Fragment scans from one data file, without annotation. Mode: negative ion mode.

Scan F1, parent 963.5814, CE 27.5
78.9578 <5%>
110.9842 <4%>
167.0107 <1%>
185.0213 <4%>
279.2329 <100%>
280.2362 <5%>
447.2516 <44%>
448.2549 <2%>

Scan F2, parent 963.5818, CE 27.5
78.9578 <5%>
110.9842 <4%>
167.0106 <2%>
185.0215 <3%>
279.2328 <100%>
280.2363 <6%>
447.2517 <40%>
448.2556 <2%>

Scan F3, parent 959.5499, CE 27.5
78.9578 <6%>
110.9841 <5%>
167.0111 <1%>
185.0213 <4%>
277.2172 <100%>
278.2207 <6%>
445.2361 <42%>
446.2400 <4%>

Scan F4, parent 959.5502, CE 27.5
78.9578 <6%>
110.9841 <4%>
167.0108 <2%>
185.0213 <4%>
277.2171 <100%>
278.2205 <5%>
445.2360 <51%>
446.2390 <3%>

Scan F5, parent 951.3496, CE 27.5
71.0125 <3%>
73.0279 <1%>
83.0488 <1%>
87.0075 <34%>
96.9588 <3%>
101.0235 <1%>
119.0852 <2%>
173.0955 <1%>
189.1272 <5%>
191.1071 <1%>
215.1063 <1%>
217.1235 <5%>
233.1183 <1%>
235.1330 <6%>
261.1130 <2%>
279.1236 <100%>
280.1268 <4%>
293.1393 <7%>
321.1342 <27%>
322.1371 <1%>

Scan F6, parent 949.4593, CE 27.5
71.0125 <4%>
72.9918 <2%>
75.0075 <18%>
85.0282 <20%>
87.0076 <1%>
95.0126 <1%>
96.9589 <2%>
99.0079 <2%>
113.0233 <12%>
116.0103 <2%>
157.0130 <1%>
256.0374 <1%>
284.0326 <3%>
299.0565 <3%>
649.3956 <100%>
650.3993 <14%>

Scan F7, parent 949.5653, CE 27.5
78.9577 <54%>
96.9684 <6%>
150.9790 <2%>
152.9948 <100%>
153.9983 <1%>
171.0055 <4%>
279.2321 <1%>
433.2357 <35%>
434.2405 <2%>

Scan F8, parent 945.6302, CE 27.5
70.9077 <1%>
71.0128 <3%>
72.9919 <2%>
75.0075 <19%>
85.0283 <19%>
87.0075 <2%>
95.0126 <1%>
99.0076 <1%>
113.0234 <14%>
116.0106 <2%>
157.0127 <2%>
175.0238 <1%>
633.4009 <100%>
634.4041 <17%>
635.4067 <4%>

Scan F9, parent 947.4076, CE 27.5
93.0332 <2%>
117.0334 <10%>
119.0491 <100%>
120.0525 <3%>
145.0285 <63%>
146.0315 <2%>
159.0800 <2%>
202.0863 <1%>
313.1924 <2%>
353.1870 <2%>
356.1971 <4%>
396.1910 <1%>
399.2037 <11%>
400.2056 <1%>
459.2300 <3%>
502.2343 <6%>
519.2580 <1%>
545.2404 <13%>
546.2449 <2%>
639.3184 <1%>
665.2970 <15%>
666.2999 <2%>
785.3549 <66%>
786.3580 <16%>
947.4047 <3%>

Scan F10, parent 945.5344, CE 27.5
78.9577 <54%>
96.9684 <6%>
150.9790 <2%>
152.9949 <100%>
171.0055 <4%>
277.2174 <1%>
431.2202 <32%>
432.2235 <2%>

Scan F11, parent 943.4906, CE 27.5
71.0125 <18%>
71.0490 <2%>
73.0282 <4%>
83.0125 <2%>
85.0280 <4%>
87.0075 <8%>
89.0231 <10%>
95.0128 <2%>
97.0281 <12%>
97.0648 <4%>
99.0075 <26%>
101.0232 <12%>
113.0231 <5%>
119.0335 <2%>
125.0234 <7%>
125.0961 <7%>
136.0520 <2%>
142.0260 <3%>
163.1118 <10%>
179.0549 <2%>
181.1225 <21%>
199.1333 <4%>
207.1020 <58%>
208.1049 <3%>
225.1127 <90%>
226.1161 <3%>
235.0820 <4%>
243.1234 <31%>
277.2171 <66%>
278.2196 <5%>
379.1245 <3%>
397.1356 <11%>
605.2448 <21%>
623.2555 <10%>
883.4690 <100%>
884.4705 <17%>

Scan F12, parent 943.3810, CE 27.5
69.0332 <4%>
71.0125 <86%>
72.9916 <4%>
73.0281 <86%>
83.0125 <32%>
85.0281 <11%>
87.0072 <4%>
89.0231 <13%>
95.0125 <5%>
96.9588 <8%>
97.0284 <2%>
101.0231 <81%>
107.0491 <16%>
113.0232 <34%>
119.0339 <7%>
125.0231 <4%>
131.0338 <8%>
135.0805 <3%>
137.0597 <2%>
143.0338 <8%>
147.0804 <2%>
149.0446 <10%>
149.0598 <11%>
151.0391 <3%>
155.0339 <2%>
161.0445 <19%>
163.1119 <13%>
177.1275 <2%>
187.1118 <7%>
193.0493 <2%>
203.0553 <2%>
205.1226 <100%>
206.1260 <5%>
221.0657 <3%>
223.1336 <6%>
313.0929 <3%>

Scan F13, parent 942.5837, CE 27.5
78.9578 <4%>
110.9841 <4%>
167.0108 <2%>
185.0215 <3%>
277.2170 <2%>
278.2209 <2%>
279.2328 <100%>
280.2362 <7%>
445.2355 <1%>
446.2385 <1%>
447.2515 <43%>
448.2549 <3%>

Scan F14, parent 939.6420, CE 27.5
71.0124 <1%>
81.0330 <1%>
83.0489 <1%>
96.9588 <1%>
133.0285 <1%>
135.0440 <1%>
161.0232 <1%>
179.0335 <1%>
225.1607 <1%>
451.3296 <1%>
625.9197 <1%>
903.6625 <3%>
904.6696 <1%>
938.0435 <1%>
939.6411 <100%>

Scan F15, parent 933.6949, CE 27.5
78.9112 <1%>
246.1292 <1%>
368.8269 <1%>
407.3336 <2%>
418.0863 <1%>
455.3528 <100%>
456.3569 <9%>
880.5058 <1%>
933.6943 <67%>

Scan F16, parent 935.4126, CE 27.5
69.0332 <3%>
71.0125 <84%>
72.9917 <3%>
73.0282 <80%>
83.0126 <28%>
83.0487 <3%>
85.0281 <10%>
87.0074 <4%>
89.0232 <12%>
95.0126 <4%>
96.9588 <9%>
97.0282 <4%>
101.0232 <79%>
107.0492 <12%>
113.0234 <33%>
119.0340 <9%>
125.0233 <4%>
131.0340 <8%>
137.0596 <3%>
143.0341 <9%>
149.0447 <11%>
149.0600 <8%>
155.0334 <3%>
161.0446 <19%>
163.1121 <14%>
177.1274 <3%>
187.1122 <6%>
205.1228 <93%>
206.1263 <4%>
209.1177 <100%>
210.1205 <3%>
221.0657 <4%>
223.1336 <7%>
227.1284 <12%>
253.0924 <16%>
445.2077 <3%>

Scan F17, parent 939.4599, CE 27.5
68.9968 <2%>
69.0331 <1%>
71.0125 <36%>
72.9918 <6%>
73.0282 <9%>
75.0075 <16%>
83.0125 <5%>
85.0283 <29%>
85.9995 <2%>
87.0076 <15%>
87.0440 <3%>
89.0232 <10%>
95.0127 <7%>
96.9588 <1%>
97.0283 <2%>
99.0076 <20%>
101.0232 <15%>
103.0388 <3%>
111.0077 <1%>
112.0155 <2%>
113.0233 <20%>
115.0024 <1%>
115.0388 <4%>
119.0337 <3%>
125.0235 <1%>
131.0341 <7%>
139.0028 <2%>
143.0340 <7%>
145.0496 <2%>
157.0130 <2%>
161.0447 <2%>
163.0601 <2%>
205.0708 <5%>
247.0808 <1%>
921.4525 <1%>
939.4599 <100%>

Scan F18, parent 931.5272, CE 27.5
71.0125 <12%>
72.9917 <2%>
73.0281 <2%>
75.0076 <1%>
85.0280 <3%>
87.0075 <2%>
89.0231 <8%>
96.9587 <3%>
97.0281 <2%>
101.0233 <8%>
113.0230 <7%>
119.0340 <2%>
125.0230 <4%>
161.0450 <2%>
179.0554 <3%>
183.1380 <10%>
195.1383 <9%>
213.1489 <100%>
214.1520 <4%>
221.0647 <1%>
235.0817 <4%>
277.2172 <41%>
278.2205 <3%>
287.0760 <3%>
305.0880 <2%>
323.0969 <1%>
379.1251 <7%>
397.1348 <37%>
398.1387 <1%>
403.4673 <1%>
415.1458 <10%>
473.3639 <1%>
506.8398 <1%>
593.2796 <2%>
611.2886 <3%>
675.3586 <1%>

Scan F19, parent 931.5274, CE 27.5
70.8884 <4%>
71.0126 <12%>
71.0162 <2%>
73.0279 <1%>
83.0128 <2%>
85.0282 <4%>
87.0075 <2%>
89.0231 <8%>
91.9165 <1%>
96.9586 <2%>
97.0279 <3%>
101.0232 <11%>
113.0235 <6%>
119.0339 <4%>
125.0235 <4%>
143.0341 <2%>
161.0447 <3%>
179.0542 <1%>
183.1385 <12%>
195.1382 <9%>
213.1491 <100%>
214.1523 <4%>
235.0818 <4%>
277.2172 <42%>
278.2208 <3%>
287.0779 <2%>
305.0873 <2%>
319.8399 <1%>
379.1243 <7%>
397.1342 <37%>
405.9572 <1%>
415.1453 <10%>
473.3642 <1%>
611.2930 <3%>

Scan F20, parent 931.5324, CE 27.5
78.9578 <8%>
152.9949 <21%>
171.0054 <1%>
227.0332 <3%>
245.0435 <1%>
255.2327 <100%>
256.2359 <5%>
483.2730 <76%>
484.2753 <5%>

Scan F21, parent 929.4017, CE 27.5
69.0331 <5%>
71.0125 <60%>
73.0281 <35%>
83.0126 <14%>
85.0282 <23%>
87.0075 <7%>
89.0231 <10%>
95.0126 <4%>
96.9588 <4%>
99.0074 <6%>
101.0232 <42%>
113.0232 <25%>
143.0337 <4%>
161.0446 <12%>
163.1118 <40%>
165.0912 <5%>
181.1225 <100%>
182.1258 <5%>
187.1120 <16%>
189.1277 <21%>
190.0990 <23%>
203.0555 <8%>
204.1138 <4%>
205.1226 <32%>
223.1335 <11%>
229.1230 <6%>
247.1334 <10%>
349.1656 <17%>
353.1969 <11%>
367.1755 <24%>
371.2073 <15%>
385.1875 <4%>
409.1868 <4%>
413.2180 <41%>
414.2198 <5%>
427.1968 <50%>

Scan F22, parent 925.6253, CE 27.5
183.1382 <17%>
195.1383 <25%>
196.1413 <1%>
213.1489 <100%>
214.1525 <4%>
279.2326 <3%>
409.2956 <58%>
410.2992 <5%>

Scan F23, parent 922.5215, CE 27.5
78.9577 <26%>
110.9844 <2%>
122.0000 <1%>
140.0109 <6%>
152.9947 <2%>
185.0215 <2%>
196.0373 <10%>
214.0473 <2%>
277.2170 <56%>
278.2203 <5%>
279.2327 <100%>
280.2364 <7%>
445.2355 <26%>
446.2401 <3%>
476.2782 <87%>
477.2810 <9%>

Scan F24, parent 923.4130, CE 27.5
71.0125 <3%>
73.0282 <3%>
101.0233 <1%>
183.1382 <10%>
195.1383 <10%>
213.1490 <100%>
214.1525 <4%>
227.1652 <2%>
237.1486 <1%>
255.1594 <2%>

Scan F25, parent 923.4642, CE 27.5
68.9967 <2%>
71.0125 <32%>
72.9917 <5%>
73.0283 <8%>
75.0074 <13%>
83.0124 <4%>
85.0283 <29%>
85.9997 <3%>
87.0076 <12%>
87.0439 <2%>
89.0232 <8%>
95.0124 <5%>
96.9589 <6%>
97.0280 <2%>
99.0074 <14%>
101.0231 <11%>
103.0390 <2%>
113.0231 <16%>
115.0384 <3%>
119.0342 <1%>
125.0232 <2%>
131.0338 <5%>
139.0028 <1%>
143.0338 <8%>
145.0497 <1%>
157.0128 <2%>
163.0602 <2%>
205.0712 <4%>
391.3000 <6%>
469.6811 <1%>
623.0071 <1%>
905.4361 <2%>
923.4641 <100%>

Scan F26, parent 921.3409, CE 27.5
71.0125 <20%>
73.0282 <14%>
83.0125 <5%>
85.0280 <5%>
96.9587 <8%>
101.0232 <11%>
106.0650 <5%>
113.0232 <5%>
122.0603 <10%>
134.0601 <30%>
152.0706 <5%>
213.1027 <6%>
225.1025 <5%>
239.1183 <5%>
241.1341 <5%>
253.0974 <6%>
265.0975 <6%>
277.0972 <7%>
279.0771 <5%>
279.1133 <9%>
285.1236 <9%>
293.0934 <16%>
294.0997 <5%>
295.1077 <6%>
307.1084 <6%>
400.1648 <6%>
691.2365 <5%>
708.2411 <34%>
722.2567 <8%>
754.2776 <13%>
769.3073 <8%>
813.2982 <70%>
814.2982 <10%>
845.3243 <100%>
846.3277 <20%>
877.3516 <11%>

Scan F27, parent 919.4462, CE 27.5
71.0126 <12%>
78.9581 <6%>
80.9639 <9%>
88.9867 <8%>
89.0234 <12%>
96.9588 <27%>
99.0069 <6%>
101.0232 <13%>
125.0952 <7%>
136.0679 <6%>
181.1230 <7%>
207.1019 <29%>
225.1127 <54%>
229.9387 <8%>
243.1242 <14%>
255.2652 <8%>
277.2170 <48%>
397.1358 <16%>
578.6090 <7%>
605.2455 <18%>
623.2515 <11%>
634.6014 <8%>
883.4697 <100%>
884.4771 <19%>
919.4479 <64%>

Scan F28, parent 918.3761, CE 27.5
69.9116 <18%>
71.0125 <8%>
74.0234 <34%>
81.0445 <4%>
86.0237 <9%>
87.0556 <4%>
89.0227 <3%>
96.9589 <10%>
97.0395 <4%>
99.0552 <27%>
101.0229 <4%>
101.0704 <4%>
109.0397 <5%>
109.0763 <4%>
111.0557 <4%>
125.0344 <8%>
128.0343 <72%>
135.0556 <8%>
143.0452 <68%>
145.0604 <5%>
146.0449 <9%>
153.0655 <5%>
167.0828 <5%>
179.0453 <23%>
181.0613 <4%>
195.0002 <4%>
210.0876 <21%>
213.1493 <6%>
247.1368 <20%>
254.0775 <18%>
261.2816 <3%>
272.0886 <39%>
738.0956 <4%>
900.3656 <12%>
911.6265 <4%>
918.3751 <100%>

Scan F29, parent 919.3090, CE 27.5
151.0391 <2%>
153.0548 <3%>
181.0498 <56%>
182.0530 <2%>
196.0734 <52%>
197.0765 <2%>
211.0970 <100%>
212.1003 <3%>

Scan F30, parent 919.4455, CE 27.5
71.0119 <16%>
88.9867 <16%>
96.9591 <35%>
113.0036 <15%>
152.9934 <14%>
155.1991 <13%>
174.0953 <16%>
207.1010 <20%>
225.1123 <69%>
243.1236 <19%>
266.0678 <13%>
271.7596 <13%>
277.0911 <15%>
277.2163 <58%>
397.1358 <18%>
605.2446 <20%>
623.2563 <25%>
883.4713 <100%>
919.4492 <90%>

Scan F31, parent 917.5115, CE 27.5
69.9423 <3%>
69.9464 <7%>
71.0125 <10%>
73.0279 <2%>
80.9640 <3%>
83.0490 <4%>
85.0284 <3%>
87.0077 <3%>
89.0232 <12%>
95.0125 <2%>
96.9586 <3%>
101.0231 <7%>
113.0235 <3%>
119.0341 <3%>
125.0230 <6%>
152.9937 <2%>
163.1118 <5%>
165.1281 <2%>
179.0551 <3%>
209.1176 <100%>
210.1210 <6%>
227.1286 <11%>
235.0820 <4%>
245.0441 <3%>
255.2323 <4%>
277.2170 <40%>
278.2202 <2%>
287.0780 <2%>
379.1243 <9%>
397.1346 <32%>
398.1365 <2%>
415.1459 <8%>
481.2565 <3%>
482.2606 <4%>
483.2706 <5%>
607.2567 <3%>

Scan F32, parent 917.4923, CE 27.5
78.9578 <6%>
110.9843 <5%>
167.0107 <3%>
185.0211 <3%>
279.2328 <100%>
280.2361 <8%>
447.2516 <38%>
448.2562 <4%>
917.4939 <5%>

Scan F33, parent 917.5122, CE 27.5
71.0125 <15%>
73.0281 <4%>
78.9578 <3%>
80.9639 <4%>
81.0330 <2%>
83.0124 <3%>
83.0490 <4%>
85.0284 <4%>
87.0076 <4%>
89.0231 <12%>
97.0283 <4%>
101.0233 <12%>
113.0232 <6%>
119.0341 <2%>
125.0233 <4%>
152.9950 <4%>
161.0447 <3%>
163.1118 <4%>
165.1268 <3%>
179.0550 <4%>
209.1176 <100%>
210.1212 <5%>
227.1282 <12%>
235.0819 <7%>
245.0431 <3%>
255.2322 <7%>
277.2172 <56%>
278.2206 <3%>
305.0892 <2%>
379.1245 <6%>
397.1343 <39%>
398.1370 <2%>
415.1470 <8%>
481.2548 <2%>
482.2603 <2%>
483.2694 <5%>

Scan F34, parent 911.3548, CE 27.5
71.0125 <23%>
72.9917 <1%>
73.0282 <9%>
83.0124 <4%>
83.0490 <2%>
85.0283 <12%>
87.0074 <2%>
89.0232 <3%>
95.0126 <3%>
96.9588 <15%>
97.0283 <2%>
99.0076 <3%>
101.0232 <20%>
111.0439 <12%>
113.0233 <12%>
119.0338 <2%>
143.0338 <1%>
149.0449 <1%>
159.0292 <1%>
161.0445 <8%>
163.0756 <3%>
173.1327 <7%>
175.0758 <3%>
199.1119 <2%>
217.1228 <39%>
218.1266 <1%>
261.1129 <100%>
262.1163 <5%>
303.1238 <2%>
337.0378 <1%>
383.1698 <2%>
401.1811 <22%>
402.1833 <2%>
429.0851 <1%>
443.1909 <45%>
444.1951 <3%>

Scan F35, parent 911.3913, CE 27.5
69.0332 <3%>
71.0125 <81%>
71.0774 <2%>
72.0156 <1%>
72.9919 <4%>
73.0281 <100%>
74.0317 <1%>
75.0074 <2%>
83.0125 <33%>
85.0282 <10%>
87.0074 <3%>
89.0231 <15%>
95.0125 <3%>
96.9587 <3%>
97.0283 <3%>
99.0074 <1%>
101.0231 <89%>
102.0262 <1%>
113.0232 <34%>
119.0338 <9%>
125.0232 <4%>
131.0337 <10%>
143.0338 <10%>
147.0296 <1%>
149.0446 <15%>
155.0339 <3%>
161.0445 <27%>
189.1269 <1%>
203.0554 <4%>
221.0660 <8%>
373.1856 <7%>

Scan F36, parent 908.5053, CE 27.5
70.0285 <2%>
78.9577 <62%>
96.9682 <7%>
150.9793 <2%>
152.9948 <100%>
153.9983 <1%>
171.0055 <6%>
279.2327 <39%>
280.2361 <2%>
431.2197 <32%>
432.2253 <2%>
476.2781 <32%>
477.2816 <2%>

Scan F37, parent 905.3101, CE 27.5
71.0124 <4%>
73.0281 <1%>
96.9589 <2%>
101.0232 <3%>
120.0443 <2%>
121.0519 <2%>
122.0599 <7%>
134.0602 <4%>
136.0758 <12%>
137.0964 <1%>
171.1170 <3%>
190.0502 <4%>
192.1149 <3%>
198.0917 <1%>
199.0995 <2%>
203.0560 <2%>
207.1384 <29%>
213.1487 <2%>
214.1229 <11%>
226.0745 <1%>
227.0818 <2%>
229.0981 <4%>
230.1186 <4%>
241.0977 <9%>
242.1058 <15%>
253.0935 <1%>
257.1292 <85%>
258.1328 <4%>
301.1191 <100%>
302.1234 <5%>
337.1194 <2%>
449.1449 <1%>
559.1936 <20%>
560.1981 <1%>
861.3197 <1%>

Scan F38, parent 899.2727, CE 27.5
70.0286 <5%>
72.0078 <1%>
72.0441 <1%>
74.0234 <32%>
98.0235 <6%>
116.0343 <8%>
116.0494 <12%>
130.0652 <1%>
142.0653 <3%>
151.0394 <1%>
159.0920 <3%>
175.0390 <3%>
193.0505 <1%>
201.1028 <3%>
203.0819 <35%>
204.0842 <1%>
223.0603 <1%>
245.0927 <100%>
246.0962 <5%>
253.0713 <2%>
313.0922 <2%>

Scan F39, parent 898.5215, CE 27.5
78.9577 <24%>
110.9842 <4%>
131.8637 <1%>
140.0108 <5%>
152.9943 <2%>
167.0105 <5%>
185.0207 <1%>
196.0368 <7%>
214.0486 <2%>
250.8955 <1%>
255.2326 <100%>
256.2359 <5%>
277.2169 <38%>
278.2209 <3%>
445.2358 <33%>
446.2397 <3%>
452.2779 <77%>
453.2831 <6%>

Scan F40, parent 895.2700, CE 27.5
79.9561 <2%>
96.9589 <100%>
339.0540 <4%>

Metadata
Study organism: Taraxacum mongolicum
Acquired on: Q Exactive
Study: Reference metabolome of Taraxacum mongolicum, several tissues, redundant spectra removed
